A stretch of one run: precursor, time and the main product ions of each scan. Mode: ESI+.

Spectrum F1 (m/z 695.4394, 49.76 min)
**tall, over 20%** 639.388,647.472
**medium, 5 to 20%** 583.342
**short, up to 5%** 475.270,677.472

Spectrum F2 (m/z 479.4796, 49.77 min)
**tall, over 20%** 111.087,123.091,125.110,137.092,151.089,165.214,179.147,193.165,423.278,443.520,461.435,462.492
**medium, 5 to 20%** 139.102,435.404

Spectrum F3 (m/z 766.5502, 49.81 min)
**tall, over 20%** 375.303,581.661,625.612,679.492,748.639,749.569
**medium, 5 to 20%** 184.075,543.431,579.693,647.544,666.600,668.632,707.675
**short, up to 5%** 580.643

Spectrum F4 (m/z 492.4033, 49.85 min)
**tall, over 20%** 437.225,447.361,474.509
**medium, 5 to 20%** 475.409
**short, up to 5%** 434.497

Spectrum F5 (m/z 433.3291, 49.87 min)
**tall, over 20%** 149.059
**medium, 5 to 20%** 121.028,150.063

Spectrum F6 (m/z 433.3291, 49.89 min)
**tall, over 20%** 127.133,141.143,149.078,275.157,289.182,293.249,307.323,415.461
**medium, 5 to 20%** 343.091,345.088,363.290,375.452,377.383,416.436

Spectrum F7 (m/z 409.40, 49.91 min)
**tall, over 20%** 391.414,409.402
**medium, 5 to 20%** 111.086,125.111,227.212,255.230,283.330,297.322,325.347,339.310,353.317,367.219,373.413,392.424

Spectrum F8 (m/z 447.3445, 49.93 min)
**tall, over 20%** 85.116,141.104,289.071,307.184,431.112
**medium, 5 to 20%** 99.124,149.093
**short, up to 5%** 429.413

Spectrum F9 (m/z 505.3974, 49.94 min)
**tall, over 20%** 487.493
**medium, 5 to 20%** 431.416,445.496,447.468,449.286,459.440,469.491,488.572
**short, up to 5%** 209.255,296.349,379.407,407.465,421.165

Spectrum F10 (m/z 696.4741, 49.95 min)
**tall, over 20%** 184.073,363.172,511.256,512.263,528.257,529.262,567.321,568.324,584.323,585.325,593.366,624.387,641.385,649.428

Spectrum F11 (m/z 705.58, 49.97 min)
**tall, over 20%** 184.036,185.022
**medium, 5 to 20%** 186.032,687.563
**short, up to 5%** 686.591

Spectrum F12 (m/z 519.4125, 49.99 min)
**tall, over 20%** 501.508
**medium, 5 to 20%** 355.373,377.361,445.456,459.441,462.844,463.525,483.467,502.555
**short, up to 5%** 487.561

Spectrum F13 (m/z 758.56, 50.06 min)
**tall, over 20%** 184.064,185.042
**medium, 5 to 20%** 186.057

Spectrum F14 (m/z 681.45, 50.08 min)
**tall, over 20%** 551.317,606.377,607.379,663.442
**medium, 5 to 20%** 550.315,553.333,569.330,625.391
**short, up to 5%** 495.256,496.267,497.270,513.265,568.324,609.396

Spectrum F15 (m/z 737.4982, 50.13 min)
**tall, over 20%** 184.130,552.560,679.567
**medium, 5 to 20%** 482.394,483.451,551.602,678.524,718.734,719.664,720.556
**short, up to 5%** 477.474,596.453,639.612,650.478

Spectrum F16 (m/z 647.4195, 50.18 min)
**tall, over 20%** 591.395
**medium, 5 to 20%** 535.287
**short, up to 5%** 479.329

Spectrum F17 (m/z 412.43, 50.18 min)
**tall, over 20%** 300.325,301.140,338.341,394.403
**medium, 5 to 20%** 95.085,189.016,282.314,326.376,356.388,370.404,384.417
**short, up to 5%** 97.100,109.100,310.000

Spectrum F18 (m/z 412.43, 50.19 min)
**tall, over 20%** 300.293,394.432
**medium, 5 to 20%** 301.167,338.404,395.400
**short, up to 5%** 282.308,352.384,366.352,377.459

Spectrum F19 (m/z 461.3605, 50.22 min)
**tall, over 20%** 85.114,99.109,141.098,155.140,289.110,303.097,307.209,321.261
**medium, 5 to 20%** 83.088,113.145,149.030,443.529
**short, up to 5%** 167.049

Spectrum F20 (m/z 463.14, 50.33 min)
**tall, over 20%** 341.016,342.017,351.322,359.029,360.027,430.090
**medium, 5 to 20%** 99.017,123.117,149.022,149.044,176.161,447.424

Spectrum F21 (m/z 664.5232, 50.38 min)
**tall, over 20%** 184.059,608.447
**medium, 5 to 20%** 552.340,607.580,647.586
**short, up to 5%** 606.534,646.588

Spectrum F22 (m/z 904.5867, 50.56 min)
**tall, over 20%** 721.597,870.719,886.747,887.798
**medium, 5 to 20%** 611.529,627.506,644.064,644.689,719.750,752.553,785.593,817.356,834.355,845.725

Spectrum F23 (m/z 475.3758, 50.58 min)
**tall, over 20%** 99.094,141.112,155.125,169.163,289.116,303.140,307.197,317.128,321.237,335.334,419.288,457.486
**medium, 5 to 20%** 149.044,363.271

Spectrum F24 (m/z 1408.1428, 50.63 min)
**tall, over 20%** 703.664,704.664,705.721,706.603,887.760,888.958,889.707
**medium, 5 to 20%** 720.625,886.751
**short, up to 5%** 717.648

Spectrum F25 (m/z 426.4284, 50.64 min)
**tall, over 20%** 384.383,396.418,408.419,426.429
**medium, 5 to 20%** 378.409
**short, up to 5%** 116.070,266.283,326.383

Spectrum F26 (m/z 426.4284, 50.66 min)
**tall, over 20%** 384.432,396.464,408.437,409.385,426.427
**medium, 5 to 20%** 370.380,380.402,391.453
**short, up to 5%** 339.402,356.435

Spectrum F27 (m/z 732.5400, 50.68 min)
**tall, over 20%** 184.085,185.036
**medium, 5 to 20%** 186.044
**short, up to 5%** 714.683

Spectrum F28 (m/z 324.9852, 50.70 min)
**tall, over 20%** 307.382
**medium, 5 to 20%** 109.151,123.167,199.165,211.218,213.163,225.237,227.246,265.275,267.218,269.290,279.344,280.173,293.243

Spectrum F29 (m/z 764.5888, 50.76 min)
**tall, over 20%** 184.008,579.533,623.483,706.510
**medium, 5 to 20%** 577.527,578.598,746.526

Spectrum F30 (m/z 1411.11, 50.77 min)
**tall, over 20%** 703.735,704.730,706.687,707.640,889.825,890.742,891.711
**medium, 5 to 20%** 705.801,708.618,720.733,721.698,889.218
**short, up to 5%** 718.744

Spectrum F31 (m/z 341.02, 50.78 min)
**tall, over 20%** 324.985,341.016
**short, up to 5%** 95.085,97.101,109.101,285.278,326.966

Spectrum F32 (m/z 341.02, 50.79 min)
**tall, over 20%** 323.356,325.004,326.073
**medium, 5 to 20%** 111.128,137.183,219.233,267.337,281.314,327.014

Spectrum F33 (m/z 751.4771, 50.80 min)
**tall, over 20%** 184.073,647.420
**medium, 5 to 20%** 185.076

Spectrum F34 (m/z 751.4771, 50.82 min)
**tall, over 20%** 705.519
**medium, 5 to 20%** 184.049,647.502
**short, up to 5%** 704.569

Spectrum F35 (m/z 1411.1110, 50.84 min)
**tall, over 20%** 706.582,707.524
**medium, 5 to 20%** 720.646,721.622,889.652,890.696
**short, up to 5%** 708.558,891.688,892.686

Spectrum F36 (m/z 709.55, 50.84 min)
**tall, over 20%** 184.073,185.076,186.077
**short, up to 5%** 124.999,187.081

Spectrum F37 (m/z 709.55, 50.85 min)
**tall, over 20%** 184.019,185.067,186.047
**short, up to 5%** 187.001

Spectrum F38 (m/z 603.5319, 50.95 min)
**tall, over 20%** 95.085,97.101,109.101,111.116,121.101,135.116,149.132,265.252,603.532
**medium, 5 to 20%** 93.069,107.085,123.116,163.148,247.241

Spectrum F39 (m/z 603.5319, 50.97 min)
**tall, over 20%** 247.244,265.203,321.304,585.572
**medium, 5 to 20%** 135.177,149.104,341.327,529.560,547.510
**short, up to 5%** 163.127,165.163,339.404,477.416,545.580

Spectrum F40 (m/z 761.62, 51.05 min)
**tall, over 20%** 184.067,576.520,703.592,743.666
**medium, 5 to 20%** 185.105,483.439,575.601,577.543,607.684,620.492,621.638,702.818,726.672,744.579

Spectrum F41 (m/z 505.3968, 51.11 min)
**tall, over 20%** 487.464,488.447
**medium, 5 to 20%** 123.121,432.347,447.455,449.392,469.394,475.375
**short, up to 5%** 137.137,267.272,393.339,445.348,460.526,477.439

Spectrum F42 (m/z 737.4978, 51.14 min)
**tall, over 20%** 184.073
**medium, 5 to 20%** 185.076,276.714,552.511,605.373,661.439
**short, up to 5%** 126.115,213.089,302.274,528.256,537.472,540.117,669.975,705.574

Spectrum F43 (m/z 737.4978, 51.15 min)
**tall, over 20%** 184.069,552.566,679.437
**medium, 5 to 20%** 551.558,639.560,661.601,681.564,718.818,719.766
**short, up to 5%** 185.148,226.246,596.633,677.776,720.674

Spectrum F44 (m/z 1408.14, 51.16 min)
**tall, over 20%** 703.723,704.673,705.655,886.742,887.746,888.743
**short, up to 5%** 686.687,717.693,718.654

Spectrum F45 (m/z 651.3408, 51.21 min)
**tall, over 20%** 295.242,322.012,595.364,634.205
**medium, 5 to 20%** 277.268,594.387,633.095

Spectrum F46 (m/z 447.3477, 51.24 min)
**tall, over 20%** 85.117,99.107,141.131,289.101,307.175,431.102
**medium, 5 to 20%** 148.998
**short, up to 5%** 430.446

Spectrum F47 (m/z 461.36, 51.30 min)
**tall, over 20%** 85.088,99.116,141.152,155.134,195.108,289.153,303.105,307.128,321.207
**medium, 5 to 20%** 83.107,149.002,177.071,288.050,443.360

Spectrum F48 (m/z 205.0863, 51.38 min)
**tall, over 20%** 103.001,121.101,143.986,149.058,149.132,167.807,177.124,205.085
**medium, 5 to 20%** 139.999

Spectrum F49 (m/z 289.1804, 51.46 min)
**tall, over 20%** 149.092,191.219,205.205,233.231,271.240,272.117
**medium, 5 to 20%** 89.066,109.107,136.086,167.105,231.260,246.106,247.236,273.042

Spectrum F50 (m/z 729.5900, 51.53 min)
**tall, over 20%** 184.056,670.536
**medium, 5 to 20%** 711.647
**short, up to 5%** 546.532,669.587

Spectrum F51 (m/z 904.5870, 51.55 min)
**tall, over 20%** 627.540,731.105,886.826,887.601
**medium, 5 to 20%** 227.244,325.149,494.498,611.565,618.582,644.640,686.534,770.781,845.621,869.623

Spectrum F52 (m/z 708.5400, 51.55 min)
**tall, over 20%** 184.073,185.076
**medium, 5 to 20%** 186.077
**short, up to 5%** 124.999

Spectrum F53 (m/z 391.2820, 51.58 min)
**tall, over 20%** 113.091,148.964,167.108,279.117
**medium, 5 to 20%** 71.097,261.075,373.344

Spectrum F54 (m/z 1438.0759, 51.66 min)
**tall, over 20%** 706.573,732.586
**medium, 5 to 20%** 707.553,720.586,733.575,746.633,889.599,915.644
**short, up to 5%** 916.694,1379.054

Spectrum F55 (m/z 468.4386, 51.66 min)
**tall, over 20%** 311.293,368.351
**medium, 5 to 20%** 102.091,328.320,468.440
**short, up to 5%** 123.116

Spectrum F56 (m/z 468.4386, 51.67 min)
**tall, over 20%** 368.354
**medium, 5 to 20%** 311.350,328.328,412.383,450.466

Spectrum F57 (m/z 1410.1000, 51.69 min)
**tall, over 20%** 703.639,704.648,706.620,707.610,889.680,890.710
**medium, 5 to 20%** 720.636
**short, up to 5%** 717.737,721.696

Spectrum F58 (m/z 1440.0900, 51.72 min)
**tall, over 20%** 706.633,707.548,732.655,733.555,734.520
**medium, 5 to 20%** 708.503,720.575,721.600,746.585,747.600,890.620,916.640,1380.080
**short, up to 5%** 889.606

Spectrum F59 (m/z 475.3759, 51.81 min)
**tall, over 20%** 99.122,141.158,155.150,169.178,289.120,303.222,307.186,317.148,321.232,335.309,419.253,457.504
**medium, 5 to 20%** 363.367,417.487

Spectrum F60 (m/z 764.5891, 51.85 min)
**tall, over 20%** 184.091,579.577,623.553,706.603
**short, up to 5%** 526.389,578.618,746.664

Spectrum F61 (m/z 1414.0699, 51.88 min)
**tall, over 20%** 706.763,707.623,708.542
**medium, 5 to 20%** 720.667,721.645,890.720
**short, up to 5%** 722.619,889.698,1354.096

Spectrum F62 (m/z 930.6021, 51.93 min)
**tall, over 20%** 483.395,484.464,637.547,872.711,911.922,912.713,913.661
**medium, 5 to 20%** 293.989,627.513,653.784,690.473,759.637,778.613,860.401

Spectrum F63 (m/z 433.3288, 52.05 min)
**tall, over 20%** 99.131,127.132,141.154,149.060,275.136,289.173,293.180,307.273,415.466
**medium, 5 to 20%** 123.125,205.238,375.366,377.385,414.490

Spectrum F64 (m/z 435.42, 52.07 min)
**tall, over 20%** 417.448
**medium, 5 to 20%** 165.154,253.296,267.289,281.280,295.307,309.337,323.332,337.348,351.328,365.371,379.368,389.463,399.472

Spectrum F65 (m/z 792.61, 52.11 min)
**tall, over 20%** 607.622
**medium, 5 to 20%** 184.032,605.600,606.653,651.586,733.578,734.625
**short, up to 5%** 707.597

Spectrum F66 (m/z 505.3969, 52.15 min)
**tall, over 20%** 475.467,487.501,488.498
**medium, 5 to 20%** 447.506,449.303,469.448,486.672
**short, up to 5%** 123.106,139.135,298.250,407.312,418.458,445.540,477.513

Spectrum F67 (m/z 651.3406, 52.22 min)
**tall, over 20%** 295.262,322.023,633.570,634.367
**medium, 5 to 20%** 277.296,341.371,595.401
**short, up to 5%** 631.909

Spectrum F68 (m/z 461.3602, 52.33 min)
**tall, over 20%** 149.023
**medium, 5 to 20%** 109.101,149.059
**short, up to 5%** 97.101,123.117,167.033

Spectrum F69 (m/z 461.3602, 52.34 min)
**tall, over 20%** 85.090,99.106,141.141,155.121,289.088,303.086,307.194,321.201,443.456
**medium, 5 to 20%** 149.074,167.148
**short, up to 5%** 442.454

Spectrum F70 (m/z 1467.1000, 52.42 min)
**tall, over 20%** 184.073
**medium, 5 to 20%** 98.984,124.999,185.076,186.077

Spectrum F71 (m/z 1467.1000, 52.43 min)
**tall, over 20%** 732.679,733.676,734.641,735.625
**medium, 5 to 20%** 746.657,747.656,748.675,749.687,916.731,917.736,1408.190
**short, up to 5%** 918.839

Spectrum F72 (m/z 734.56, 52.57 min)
**tall, over 20%** 184.060,185.047
**medium, 5 to 20%** 186.045

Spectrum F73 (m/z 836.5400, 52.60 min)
**tall, over 20%** 184.073,651.532
**medium, 5 to 20%** 95.085,185.077,186.077,207.997,227.200,262.050,309.278,341.304
**short, up to 5%** 91.054,125.000,131.085,310.281

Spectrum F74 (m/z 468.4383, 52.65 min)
**tall, over 20%** 368.351,468.439
**medium, 5 to 20%** 311.293,328.320
**short, up to 5%** 412.377

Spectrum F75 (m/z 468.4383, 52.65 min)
**tall, over 20%** 368.403
**medium, 5 to 20%** 311.338,328.357,412.437
**short, up to 5%** 369.400,450.472

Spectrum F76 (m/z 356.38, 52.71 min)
**tall, over 20%** 328.392,356.379

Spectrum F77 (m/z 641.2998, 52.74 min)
**tall, over 20%** 267.238,339.943,624.183
**medium, 5 to 20%** 622.754
**short, up to 5%** 249.270

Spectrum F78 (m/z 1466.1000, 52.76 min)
**tall, over 20%** 732.627,733.599,734.569
**medium, 5 to 20%** 746.579,747.613,748.608,916.663,1407.034
**short, up to 5%** 915.620,917.730

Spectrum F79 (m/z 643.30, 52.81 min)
**tall, over 20%** 625.655,626.341
**medium, 5 to 20%** 268.319,269.282,342.105,624.531
**short, up to 5%** 340.039

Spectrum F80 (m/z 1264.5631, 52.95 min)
**tall, over 20%** 307.232,308.331,309.236,310.318,782.680,899.754,1061.050,1061.848,1246.199
**medium, 5 to 20%** 352.274,353.345,574.524,783.739,1247.073

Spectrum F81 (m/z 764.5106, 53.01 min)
**tall, over 20%** 184.073,623.502
**medium, 5 to 20%** 227.200,255.231,283.262
**short, up to 5%** 124.999

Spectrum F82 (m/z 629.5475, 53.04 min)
**tall, over 20%** 341.354,345.321
**medium, 5 to 20%** 271.292,289.214,555.664,573.487,611.643
**short, up to 5%** 145.091,163.183,215.174,267.249,342.355,593.665

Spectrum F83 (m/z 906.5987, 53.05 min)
**tall, over 20%** 227.256,309.255,310.310,846.676,888.877,889.772
**medium, 5 to 20%** 199.074,255.228,308.182,847.758,871.754,872.885,877.070,888.266

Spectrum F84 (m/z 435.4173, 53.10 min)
**tall, over 20%** 95.085,97.101,109.101,111.116,113.059,123.116,137.132,141.091,151.148,165.127,165.163,179.142,179.179,183.137

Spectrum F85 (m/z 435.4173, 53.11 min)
**tall, over 20%** 351.334,417.434
**medium, 5 to 20%** 239.206,253.223,267.227,281.218,291.298,295.242,309.318,323.301,337.322,365.351,379.311,399.408

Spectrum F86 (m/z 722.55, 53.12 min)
**tall, over 20%** 184.073,185.076
**medium, 5 to 20%** 186.077
**short, up to 5%** 359.257

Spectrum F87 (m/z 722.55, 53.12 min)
**tall, over 20%** 184.047,185.123,359.308,362.252,364.273,704.496
**medium, 5 to 20%** 186.079,581.566,598.528,650.525,651.544,662.438,687.243,705.495

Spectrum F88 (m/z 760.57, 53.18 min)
**tall, over 20%** 184.077,185.056
**medium, 5 to 20%** 186.083

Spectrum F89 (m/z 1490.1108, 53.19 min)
**tall, over 20%** 732.633,758.639
**medium, 5 to 20%** 746.640,772.701,915.669,941.809,1431.105

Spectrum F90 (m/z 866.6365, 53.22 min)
**tall, over 20%** 681.626,808.650
**medium, 5 to 20%** 184.022,735.676
**short, up to 5%** 680.662,734.698,848.776

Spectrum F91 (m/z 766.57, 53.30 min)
**tall, over 20%** 184.057,625.565
**medium, 5 to 20%** 227.192,283.237,284.253,623.582,624.673
**short, up to 5%** 228.186,581.556

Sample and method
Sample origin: Homo sapiens
Instrument: LTQ Orbitrap Velos
This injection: time: 24 h; material: primary human microvascular endothelial cells; treatment: mock infection; method: lipidomics, positive mode, HSS T3 column, LTQ Orbitrap Velos; extract: MPLEx chloroform phase (lipids)
Data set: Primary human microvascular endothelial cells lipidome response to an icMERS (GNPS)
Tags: omics, lipidomics, MERS-CoV
